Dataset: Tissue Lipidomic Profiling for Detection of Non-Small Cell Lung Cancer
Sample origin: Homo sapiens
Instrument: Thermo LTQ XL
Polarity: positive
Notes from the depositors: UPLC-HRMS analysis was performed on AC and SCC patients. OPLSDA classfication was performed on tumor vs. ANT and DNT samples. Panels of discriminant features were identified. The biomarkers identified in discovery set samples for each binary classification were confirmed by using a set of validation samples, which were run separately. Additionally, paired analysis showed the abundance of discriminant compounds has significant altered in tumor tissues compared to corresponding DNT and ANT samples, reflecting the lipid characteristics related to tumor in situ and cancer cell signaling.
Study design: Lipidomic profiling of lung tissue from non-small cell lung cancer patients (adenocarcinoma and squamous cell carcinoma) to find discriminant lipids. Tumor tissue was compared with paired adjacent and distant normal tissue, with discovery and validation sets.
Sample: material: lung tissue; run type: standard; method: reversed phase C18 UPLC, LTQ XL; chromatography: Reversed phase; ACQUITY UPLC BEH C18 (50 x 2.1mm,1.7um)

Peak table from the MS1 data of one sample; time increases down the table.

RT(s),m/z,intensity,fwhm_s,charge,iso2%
381,460.2694,1.7e3,6,-,-
381,328.2606,1.7e3,8,-,-
382,666.3698,5.0e3,12,1,-
382,80.9468,4.7e3,15,-,-
382,384.3532,3.3e3,18,-,-
382,356.3126,2.0e3,31,-,-
382,190.1231,1.8e3,21,-,-
382,231.1146,1.4e3,7,-,-
382,149.0794,1.2e3,16,-,-
383,325.2175,3.5e3,95,-,-
383,370.2922,2.2e3,70,-,-
383,152.0711,1.9e3,7,-,-
383,104.1057,1.9e3,41,-,-
383,161.1070,1.5e3,5,-,-
383,236.1112,1.5e3,18,-,-
384,386.3556,2.7e3,5,-,-
384,320.9682,1.4e3,15,-,-
384,98.0588,1.2e3,12,-,-
385,61.0639,5.3e4,19,-,-
385,111.0905,1.5e4,54,-,-
385,125.0697,2.3e3,134,-,-
385,65.0182,1.9e3,32,-,-
385,103.0853,1.7e3,7,-,-
385,1142.2635,1.2e3,6,-,-
386,166.1061,3.9e3,6,-,-
386,374.3463,2.7e3,13,-,-
386,536.1597,2.6e3,15,-,-
386,199.2267,2.2e3,11,-,-
386,137.0458,1.6e3,63,-,-
386,53.5450,1.2e3,33,-,-
388,324.2145,2.0e4,269,-,-
388,239.1492,2.8e3,22,-,-
388,88.5488,1.8e3,53,-,-
388,53.9688,1.2e3,15,-,-
388,68.7735,1.1e3,9,-,-
389,112.0494,3.5e3,18,-,-
389,182.9837,2.2e3,23,-,-
389,218.1389,2.1e3,22,-,-
389,144.1369,1.1e3,4,-,-
390,105.0411,5.2e3,13,-,-
390,197.4077,2.1e3,21,-,-
390,97.0386,2.0e3,44,-,-
390,117.1010,1.8e3,90,-,-
390,158.1809,1.1e3,7,-,-
391,88.0746,3.7e4,46,-,-
391,177.0341,2.6e3,75,-,-
391,328.2607,1.6e3,25,-,-
391,289.2251,1.4e3,40,-,-
391,141.1373,1.2e3,26,-,-
394,195.1220,3.3e4,14,-,-
394,392.2885,6.0e3,37,-,-
394,274.2753,3.5e3,17,-,-
394,170.0658,2.3e3,12,-,-
394,122.0799,2.1e3,49,-,-
394,139.0490,2.0e3,82,-,-
394,114.0537,1.5e3,14,-,-
394,148.0763,1.2e3,11,-,-
394,432.3855,1.1e3,13,-,-
396,384.3335,3.6e3,19,-,-
396,124.0938,1.1e3,19,-,-
399,90.0903,3.5e4,28,-,-
399,114.0901,6.3e3,22,-,-
399,524.5353,4.0e3,12,-,-
399,158.1162,2.9e3,157,-,-
399,189.3213,1.1e3,18,-,-
401,61.0639,4.8e4,16,-,-
401,197.3203,7.7e3,22,-,-
401,250.1744,2.8e3,164,-,-
401,192.1370,1.8e3,15,-,-
401,189.3586,1.7e3,23,-,-
401,246.2411,1.3e3,24,-,-
401,191.0462,1.2e3,15,-,-
403,256.1763,4.3e3,22,1,-
403,116.0698,3.8e3,15,-,-
403,205.0865,2.8e3,27,-,-
403,300.2007,2.3e3,12,-,-
403,967.1621,2.2e3,15,-,-
403,143.0801,1.8e3,32,-,-
406,96.0466,7.1e3,34,-,-
406,143.1529,1.9e3,37,-,-
406,431.4133,1.8e3,24,-,-
406,132.0020,1.7e3,52,-,-
406,97.0749,1.4e3,36,-,-
406,338.3213,1.2e3,17,-,-
406,103.1099,1.2e3,29,-,-
406,199.1865,9.7e2,41,-,-
408,61.0638,5.0e4,12,-,-
408,168.1219,4.5e4,58,-,-
408,373.3440,7.0e3,19,-,-
408,110.0587,4.0e3,25,-,-
408,158.9633,2.5e3,20,-,-
408,429.4147,2.3e3,45,-,-
408,429.3906,2.0e3,24,-,-
408,172.1335,1.9e3,43,-,-
408,189.3420,1.7e3,54,-,-
408,142.9372,1.5e3,30,-,-
408,252.1427,1.3e3,24,-,-
408,189.3693,1.2e3,24,-,-
411,103.0935,7.9e3,110,-,-
411,84.0808,6.8e3,46,-,-
411,431.3859,3.0e3,61,-,-
411,466.2271,2.3e3,17,-,-
413,151.0954,3.3e4,37,-,-
413,324.2186,7.0e3,69,1,-
413,172.0957,1.7e3,17,-,-
413,326.2692,1.6e3,15,-,-
413,202.1419,1.4e3,19,-,-
413,53.5477,1.3e3,27,-,-
413,199.2452,1.3e3,20,-,-
416,280.1634,5.5e3,29,-,-
416,480.5446,4.2e3,17,1,-
416,122.0951,3.6e3,15,-,-
416,329.2883,2.5e3,22,-,-
416,407.3298,1.9e3,73,-,-
416,149.0220,1.8e3,56,-,-
416,1229.9026,1.6e3,15,-,-
416,131.1165,1.5e3,20,-,-
416,393.2876,1.4e3,35,-,-
416,191.0530,1.4e3,22,-,-
418,338.3431,5.2e3,105,-,-
418,237.0921,3.6e3,29,-,-
418,383.3957,2.4e3,44,-,-
418,386.3558,1.9e3,24,-,-
418,88.5494,1.4e3,42,-,-
418,170.1161,1.4e3,20,-,-
418,98.0589,1.4e3,42,-,-
421,61.0639,4.5e4,7,-,-
421,199.2330,5.1e3,17,-,-
421,151.0967,2.9e3,20,-,-
421,180.1002,2.2e3,59,-,-
421,86.0589,1.9e3,55,-,-
421,124.0948,1.3e3,29,-,-
421,53.9837,1.2e3,29,-,-
421,99.0540,1.2e3,17,-,-
421,68.7787,1.0e3,51,-,-
423,116.0694,6.8e3,46,-,-
423,105.0411,5.1e3,114,-,-
423,967.1952,2.4e3,32,-,-
423,204.1215,1.5e3,20,-,-
423,213.1509,1.3e3,42,-,-
423,320.9683,1.0e3,12,-,-
425,197.3171,6.7e3,15,-,-
425,79.0190,3.0e3,15,-,-
425,164.1440,2.4e3,103,-,-
425,388.3921,1.9e3,83,-,-
425,315.8218,1.9e3,32,-,-
425,200.1631,1.7e3,36,-,-
425,181.1322,1.3e3,42,-,-
425,189.0957,9.7e2,12,-,-
428,199.2344,4.8e3,27,-,-
428,197.1279,3.4e3,22,-,-
428,429.8717,2.8e3,20,-,-
428,1229.9990,2.0e3,17,-,-
428,152.0712,1.6e3,29,-,-
428,272.2198,1.2e3,15,-,-
428,189.3740,1.0e3,37,-,-
428,189.3043,8.6e2,15,-,-
430,141.1009,2.7e3,42,-,-
430,146.1162,1.8e3,45,-,-
430,119.0884,1.5e3,44,-,-
430,159.1116,1.4e3,49,-,-
430,1142.2550,1.1e3,12,-,-
433,84.0782,5.1e3,12,-,-
433,255.1946,1.4e3,22,-,-
435,273.2515,2.7e3,83,-,-
435,205.1185,2.0e3,17,-,-
435,132.0642,1.5e3,39,-,-
435,177.0060,1.3e3,24,-,-
435,190.1229,1.2e3,12,-,-
438,210.1319,2.7e3,100,-,-
438,174.1273,2.4e3,32,-,-
438,98.0952,1.8e3,73,-,-
438,457.4382,1.7e3,37,-,-
440,59.0595,5.4e4,10,-,-
440,171.1482,3.9e4,10,-,-
440,95.0592,1.8e3,27,-,-
440,152.9465,1.6e3,17,-,-
440,290.2676,1.3e3,24,-,-
440,153.0725,1.2e3,20,-,-
443,168.1236,4.7e3,17,-,-
443,121.1193,4.0e3,15,-,-
443,167.0132,2.4e3,22,-,-
443,239.1491,2.3e3,29,-,-
443,192.1369,1.8e3,22,-,-
443,680.4838,1.7e3,29,-,-
443,199.2294,1.3e3,44,-,-
445,338.3281,2.4e3,56,-,-
445,967.2175,2.4e3,20,-,-
445,356.3158,2.2e3,59,-,-
445,127.0854,1.5e3,37,-,-
448,144.9814,4.4e3,22,-,-
448,384.3338,2.7e3,12,-,-
448,104.1056,1.7e3,22,-,-
450,149.0220,1.9e3,32,-,-
450,709.5096,1.8e3,51,-,-
450,286.2355,1.6e3,20,-,-
450,190.9780,1.4e3,22,-,-
452,61.0639,5.0e4,29,-,-
452,90.0902,3.3e4,54,-,-
452,520.5034,3.9e3,12,-,-
